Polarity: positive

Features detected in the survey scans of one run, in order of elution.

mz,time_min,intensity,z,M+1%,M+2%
384.302,7.63,2.5e3,-,-,-
343.286,7.64,1.4e4,-,-,-
399.768,7.64,4.7e3,-,-,-
407.311,7.65,2.7e3,-,-,-
230.141,7.65,2.5e3,-,-,-
400.764,7.65,2.3e3,2,66,-
174.126,7.65,5.2e3,-,-,-
166.104,7.65,4.0e3,-,-,-
372.275,7.65,2.3e3,-,-,-
369.208,7.66,7.4e3,-,-,-
343.787,7.66,6.6e3,-,-,-
751.404,7.66,3.3e3,-,-,-
753.535,7.66,3.0e3,-,-,-
264.268,7.66,2.3e3,-,-,-
387.182,7.66,9.7e3,1,21,-
445.338,7.66,3.7e3,-,-,-
909.542,7.67,3.0e3,1,54,-
375.224,7.67,6.2e3,-,-,-
400.300,7.67,4.0e3,-,-,-
546.486,7.68,1.0e4,1,38,-
623.314,7.68,6.0e3,1,27,-
445.331,7.68,4.2e3,-,-,-
583.326,7.68,3.5e3,-,-,-
218.151,7.68,3.4e3,-,-,-
578.520,7.68,2.8e3,-,-,-
259.242,7.68,3.7e3,-,-,-
225.911,7.68,3.3e3,-,-,-
362.242,7.68,3.2e3,-,-,-
733.555,7.68,3.0e3,-,-,-
421.231,7.68,2.3e3,-,-,-
319.195,7.69,1.1e4,1,17,-
281.247,7.69,1.0e4,-,-,-
325.212,7.69,8.4e3,1,17,-
246.231,7.69,5.3e3,-,-,-
376.319,7.69,3.4e3,-,-,-
629.552,7.69,3.0e3,-,-,-
360.221,7.69,2.6e3,-,-,-
850.548,7.69,7.0e3,1,44,17
335.163,7.69,6.3e3,1,21,-
628.535,7.69,4.0e3,-,-,-
344.242,7.69,4.0e3,-,-,-
341.161,7.69,3.0e3,-,-,-
782.851,7.69,2.7e3,-,-,-
414.271,7.69,2.7e3,-,-,-
741.549,7.70,6.3e3,-,-,-
769.583,7.70,5.6e3,-,-,-
779.538,7.70,5.5e3,-,-,-
770.606,7.70,5.0e3,-,-,-
828.548,7.70,4.1e3,-,-,-
796.576,7.70,4.0e3,-,-,-
792.583,7.70,3.3e3,-,-,-
836.608,7.70,2.7e3,1,36,-
709.493,7.70,4.4e3,1,24,-
765.539,7.70,2.6e3,-,-,-
814.637,7.71,2.4e3,-,-,-
457.348,7.71,6.0e3,1,28,-
265.250,7.72,4.3e3,-,-,-
218.151,7.72,3.6e3,-,-,-
424.488,7.72,2.8e3,-,-,-
721.502,7.72,3.0e3,-,-,-
722.504,7.72,2.8e3,-,-,-
429.297,7.73,1.8e4,1,25,-
407.315,7.73,1.7e4,1,20,-
716.548,7.73,8.4e3,-,-,-
185.114,7.73,7.4e3,-,-,-
383.277,7.73,4.5e3,-,-,-
236.073,7.73,3.8e3,-,-,-
622.441,7.73,2.4e3,-,-,-
628.541,7.73,3.3e3,-,-,-
413.266,7.74,1.2e4,-,-,-
217.104,7.74,8.2e3,-,-,-
415.235,7.74,7.7e3,1,29,-
353.264,7.74,7.1e3,-,-,-
399.258,7.74,3.6e3,-,-,-
205.632,7.74,2.5e3,2,45,-
284.910,7.75,3.9e3,-,-,-
678.498,7.75,3.0e3,-,-,-
672.522,7.76,1.1e4,1,37,-
166.107,7.76,4.6e3,-,-,-
677.483,7.76,3.7e3,-,-,-
734.587,7.76,3.3e3,-,-,-
628.499,7.78,1.6e4,1,27,-
633.453,7.78,4.7e3,1,47,-
383.202,7.78,4.5e3,-,-,-
833.583,7.78,3.5e3,-,-,-
148.086,7.78,4.6e3,-,-,-
515.357,7.78,3.2e3,-,-,-
399.251,7.78,2.3e3,-,-,-
210.127,7.79,1.1e4,1,17,-
510.354,7.79,7.3e3,1,25,-
337.104,7.79,4.6e3,-,-,-
868.542,7.79,4.3e3,-,-,-
69.994,7.79,3.8e3,-,-,-
828.543,7.79,3.6e3,-,-,-
247.167,7.79,3.4e3,-,-,-
261.130,7.80,7.0e3,-,-,-
589.423,7.80,5.8e3,1,44,-
437.195,7.80,5.2e3,-,-,-
281.212,7.80,4.1e3,-,-,-
552.402,7.80,7.0e3,1,26,-
560.411,7.80,3.2e3,-,-,-
256.263,7.80,3.2e3,-,-,-
615.379,7.80,2.6e3,-,-,-
271.158,7.80,2.5e3,-,-,-
589.432,7.81,5.1e3,-,-,-
574.384,7.81,4.1e3,1,37,-
584.469,7.81,1.8e4,1,32,-
331.262,7.81,9.2e3,-,-,-
427.304,7.81,6.2e3,-,-,-
471.331,7.81,3.8e3,-,-,-
629.544,7.81,2.5e3,-,-,-
391.341,7.82,1.0e4,1,23,-
375.226,7.82,6.6e3,-,-,-
534.390,7.82,2.7e3,-,-,-
387.183,7.82,2.7e3,-,-,-
545.401,7.82,7.7e3,-,-,-
247.241,7.82,5.1e3,1,23,-
362.237,7.82,3.8e3,-,-,-
546.488,7.82,3.4e3,-,-,-
379.281,7.83,1.5e4,1,20,-
265.253,7.83,1.4e4,1,20,-
536.369,7.83,8.2e3,-,-,-
69.993,7.83,3.8e3,-,-,-
558.353,7.83,3.4e3,-,-,-
92.503,7.83,2.7e3,-,-,-
230.138,7.83,2.6e3,-,-,-
438.501,7.83,5.4e3,-,-,-
441.250,7.83,5.1e3,1,28,21
167.986,7.84,4.7e3,-,-,-
305.154,7.84,3.2e3,-,-,-
559.383,7.84,2.5e3,-,-,-
496.418,7.84,1.5e4,1,27,-
501.376,7.84,1.3e4,1,30,-
100.956,7.84,6.4e3,-,-,-
280.098,7.84,3.7e3,-,-,-
479.392,7.84,2.4e3,-,-,-
578.416,7.85,5.7e3,-,-,-
383.309,7.85,5.5e3,-,-,-
882.492,7.85,3.2e3,-,-,-
351.227,7.85,3.0e3,-,-,-
165.989,7.85,1.1e4,-,-,-
363.181,7.85,8.9e3,1,24,39
289.250,7.85,2.3e3,-,-,-
457.349,7.86,1.8e4,1,22,-
452.393,7.86,7.4e3,-,-,-
435.368,7.86,5.2e3,-,-,-
271.151,7.86,2.7e3,-,-,-
742.532,7.87,5.1e3,-,-,-
458.350,7.87,4.4e3,-,-,-
866.514,7.87,2.4e3,-,-,-
539.350,7.87,1.3e4,-,-,-
371.099,7.87,1.1e4,1,32,23
355.069,7.87,8.1e3,-,-,-
100.510,7.87,6.1e3,-,-,-
384.308,7.87,3.7e3,-,-,-
282.277,7.87,3.3e3,-,-,-
248.055,7.87,3.0e3,-,-,-
436.393,7.87,3.0e3,-,-,-
575.496,7.87,2.5e3,-,-,-
356.068,7.87,2.3e3,-,-,-
559.380,7.87,2.3e3,-,-,-
575.104,7.88,3.6e3,1,52,-
436.399,7.88,2.9e3,-,-,-
539.345,7.88,1.1e4,-,-,-
369.296,7.88,7.9e3,1,22,-
98.961,7.89,1.7e4,-,-,-
91.504,7.89,1.6e4,-,-,-
99.513,7.89,1.4e4,-,-,-
69.994,7.89,4.1e3,-,-,-
220.026,7.89,3.7e3,-,-,-
325.270,7.89,2.4e3,-,-,-
186.981,7.89,6.5e3,-,-,-
247.167,7.89,4.2e3,-,-,-
909.536,7.89,2.6e3,-,-,-
439.339,7.90,1.4e4,1,31,-
91.008,7.90,3.6e3,-,-,-
629.552,7.90,2.4e3,-,-,-
529.374,7.91,3.1e3,1,33,-
734.565,7.91,3.6e3,-,-,-
825.479,7.91,3.2e3,1,70,45
741.535,7.92,9.1e3,-,-,-
361.234,7.92,1.5e4,-,-,-
217.104,7.92,8.8e3,-,-,-
833.585,7.92,4.5e3,-,-,-
723.498,7.92,3.9e3,-,-,-
140.996,7.93,1.4e4,-,-,-
824.550,7.93,3.7e3,-,-,-
622.445,7.93,2.8e3,-,-,-
866.520,7.93,2.8e3,-,-,-
489.361,7.94,8.2e3,-,-,-
280.095,7.94,4.4e3,-,-,-
883.496,7.94,2.5e3,-,-,-
728.565,7.94,9.0e3,-,-,-
516.386,7.94,4.5e3,-,-,-
452.519,7.94,3.7e3,1,38,-
328.319,7.95,4.0e3,-,-,-
327.201,7.95,2.6e3,-,-,-
111.020,7.95,5.6e3,-,-,-
245.102,7.95,2.9e3,-,-,-
217.104,7.96,8.8e3,-,-,-
472.362,7.96,6.6e3,-,-,-
145.954,7.96,4.4e3,-,-,-
118.121,7.97,9.1e3,-,-,-
428.334,7.97,7.4e3,1,29,-
236.073,7.97,5.1e3,-,-,-
184.985,7.98,1.6e4,-,-,-
143.959,7.98,1.0e4,-,-,-
190.106,7.98,3.1e3,-,-,-
112.017,7.98,2.3e3,-,-,-
327.194,7.98,2.3e3,-,-,-
516.344,7.98,1.8e4,1,24,-
142.988,7.98,6.2e3,-,-,-
166.985,7.98,2.3e3,-,-,-
220.023,7.99,4.0e3,-,-,-
218.151,7.99,3.4e3,-,-,-
799.542,7.99,3.3e3,-,-,-
536.410,7.99,2.7e3,-,-,-
538.342,7.99,8.7e3,-,-,-
667.559,7.99,4.9e3,1,48,-
460.271,7.99,3.4e3,-,-,-
230.141,7.99,3.1e3,-,-,-
351.226,7.99,2.5e3,-,-,-
307.262,8.00,5.2e3,-,-,-
315.193,8.00,2.3e3,-,-,-
622.444,8.00,2.5e3,-,-,-
225.195,8.01,2.5e3,-,-,-
724.519,8.01,1.0e4,-,-,-
445.335,8.01,4.5e3,-,-,-
194.153,8.02,1.7e4,-,-,-
730.538,8.02,1.6e4,-,-,-
785.583,8.02,1.1e4,-,-,-
118.064,8.02,1.0e4,-,-,-
542.357,8.02,8.7e3,1,31,-
741.548,8.02,8.6e3,-,-,-
753.526,8.02,7.6e3,-,-,-
812.607,8.02,7.2e3,-,-,-
760.868,8.02,5.9e3,-,-,-
666.477,8.02,5.8e3,-,-,-
236.070,8.02,5.7e3,-,-,-
770.606,8.02,5.2e3,1,43,90
731.525,8.02,4.4e3,-,-,-
667.553,8.02,3.1e3,-,-,-
271.151,8.02,2.8e3,-,-,-
518.356,8.02,2.6e3,-,-,-
867.540,8.02,1.3e4,-,-,-
229.139,8.02,8.4e3,-,-,-
496.372,8.02,4.4e3,-,-,-
387.198,8.02,3.9e3,-,-,-
282.277,8.02,3.0e3,-,-,-
422.302,8.03,6.0e3,1,19,-
400.304,8.03,4.5e3,1,27,-
824.554,8.03,4.0e3,-,-,-
734.588,8.03,3.9e3,-,-,-
360.322,8.03,3.0e3,-,-,-
866.526,8.03,2.9e3,-,-,-
321.313,8.03,2.9e3,-,-,-
184.072,8.03,1.5e4,-,-,-
665.466,8.03,7.7e3,-,-,-
562.564,8.03,5.8e3,1,38,-
700.522,8.03,3.7e3,-,-,-
329.272,8.03,3.6e3,-,-,-
818.598,8.03,2.6e3,-,-,-
677.549,8.04,4.5e3,-,-,-
883.500,8.04,2.5e3,-,-,-
560.408,8.04,7.2e3,1,44,-
472.366,8.04,5.3e3,-,-,-
538.424,8.05,7.9e3,1,28,-
868.543,8.05,5.7e3,-,-,-
472.359,8.05,5.5e3,-,-,-
466.534,8.05,4.5e3,1,32,-
280.098,8.05,3.9e3,-,-,-
399.248,8.05,2.3e3,-,-,-
247.167,8.06,3.8e3,-,-,-
882.491,8.06,3.8e3,-,-,-
865.525,8.06,4.5e3,-,-,-
471.333,8.06,3.9e3,-,-,-
763.603,8.06,2.9e3,-,-,-
774.608,8.07,6.7e3,1,42,-
437.194,8.07,3.7e3,1,32,-
230.141,8.07,3.1e3,-,-,-
89.506,8.07,2.3e3,-,-,-
770.607,8.07,4.9e3,-,-,-
797.516,8.07,2.3e3,-,-,-
798.538,8.08,1.2e4,-,-,-
833.585,8.08,6.3e3,-,-,-
748.525,8.08,4.8e3,-,-,-
835.663,8.08,4.6e3,-,-,-
564.437,8.08,3.6e3,-,-,-
722.505,8.08,3.1e3,-,-,-
104.106,8.08,2.9e3,-,-,-
889.526,8.08,2.8e3,1,59,-
199.187,8.09,8.6e3,-,-,-
372.290,8.09,7.0e3,1,23,-
218.151,8.09,3.6e3,-,-,-
851.562,8.09,6.0e3,-,-,-
670.427,8.09,3.1e3,-,-,-
741.538,8.10,9.3e3,-,-,-
796.518,8.10,5.6e3,-,-,-
893.556,8.10,4.6e3,1,43,-
822.527,8.10,2.5e3,-,-,-
437.190,8.10,4.3e3,-,-,-
393.215,8.10,2.7e3,-,-,-
691.494,8.11,2.4e3,-,-,-
713.445,8.11,5.4e3,-,-,-
686.541,8.11,3.8e3,1,39,-
399.254,8.11,2.4e3,-,-,-
516.388,8.12,2.8e3,-,-,-
642.514,8.13,5.1e3,1,37,-
158.153,8.13,3.7e3,-,-,-
647.467,8.13,3.4e3,1,58,-
546.393,8.13,3.4e3,-,-,-
339.287,8.14,1.1e4,1,22,-
749.520,8.14,2.4e3,-,-,-
413.266,8.14,1.5e4,1,23,-
790.558,8.14,6.8e3,1,37,-
236.070,8.14,6.5e3,-,-,-
217.107,8.14,5.9e3,-,-,-
854.562,8.14,4.5e3,1,35,-
378.210,8.14,3.3e3,-,-,-
341.180,8.14,3.1e3,-,-,-
872.539,8.14,2.6e3,-,-,-
828.549,8.15,1.6e4,1,38,-
265.253,8.15,1.4e4,1,20,-
782.851,8.15,1.3e4,-,-,-
380.208,8.15,1.3e4,1,23,39
450.291,8.15,8.8e3,1,22,-
834.596,8.15,7.8e3,-,-,-
792.582,8.15,7.4e3,-,-,-
796.578,8.15,7.3e3,-,-,-
794.593,8.15,6.5e3,-,-,-
666.476,8.15,5.2e3,1,44,-
876.570,8.15,4.6e3,1,42,-
836.611,8.15,3.6e3,1,36,-
816.585,8.15,3.2e3,-,-,-
604.436,8.15,2.7e3,-,-,-
327.223,8.15,2.6e3,-,-,-
480.547,8.15,2.5e3,1,37,-
557.219,8.15,2.4e3,-,-,-
872.529,8.15,2.4e3,-,-,-
878.582,8.15,2.4e3,1,37,-
795.624,8.15,2.4e3,-,-,-
301.075,8.15,7.8e3,1,19,-
598.489,8.15,6.3e3,1,62,24
848.542,8.15,4.8e3,-,-,-
750.535,8.15,3.8e3,-,-,-
820.520,8.15,3.4e3,1,47,-
793.552,8.15,2.5e3,-,-,-
764.543,8.15,2.4e3,-,-,-
384.207,8.15,2.4e3,-,-,-
681.577,8.16,8.8e3,1,48,-
220.023,8.17,4.3e3,-,-,-
196.312,8.17,5.4e3,-,-,-
560.419,8.17,4.5e3,-,-,-
218.148,8.17,3.6e3,-,-,-
292.113,8.17,2.4e3,-,-,-
554.463,8.18,7.9e3,1,28,16
559.415,8.18,5.8e3,-,-,-
709.490,8.18,3.3e3,-,-,-
707.593,8.18,2.3e3,-,-,-
651.564,8.18,5.7e3,1,45,-
195.156,8.18,2.6e3,-,-,-
282.277,8.18,2.4e3,-,-,-
235.043,8.18,2.3e3,-,-,-
515.389,8.19,6.9e3,-,-,-
770.606,8.19,4.6e3,-,-,-
421.235,8.19,3.1e3,-,-,-
510.437,8.20,6.5e3,1,25,-
365.297,8.20,3.7e3,-,-,-
516.390,8.20,5.6e3,-,-,-
280.098,8.20,3.7e3,-,-,-
471.366,8.21,8.3e3,-,-,-
136.021,8.21,5.6e3,-,-,-
472.363,8.21,7.1e3,-,-,-
466.413,8.21,3.2e3,-,-,-
427.338,8.22,7.7e3,-,-,-
604.434,8.22,2.4e3,-,-,-
428.336,8.22,7.8e3,-,-,-
229.139,8.23,9.7e3,-,-,-
383.311,8.23,4.5e3,-,-,-
384.313,8.23,3.4e3,-,-,-
383.203,8.23,1.1e4,-,-,-
218.151,8.23,3.4e3,-,-,-
399.250,8.23,3.3e3,-,-,-
496.378,8.23,2.9e3,-,-,-
437.195,8.24,3.4e3,-,-,-
534.390,8.24,2.5e3,-,-,-
494.565,8.25,9.5e3,1,35,-
833.588,8.25,3.5e3,-,-,-
578.415,8.25,2.5e3,-,-,-
359.239,8.26,7.4e3,-,-,-
354.284,8.26,7.4e3,1,23,-
742.533,8.26,3.1e3,-,-,-
515.358,8.26,3.1e3,-,-,-
567.373,8.26,2.4e3,-,-,-
327.198,8.26,2.3e3,-,-,-
384.307,8.27,2.9e3,-,-,-
590.599,8.27,2.7e3,1,44,-
280.095,8.28,3.9e3,-,-,-
158.964,8.28,2.3e3,-,-,-
516.381,8.29,4.2e3,-,-,-
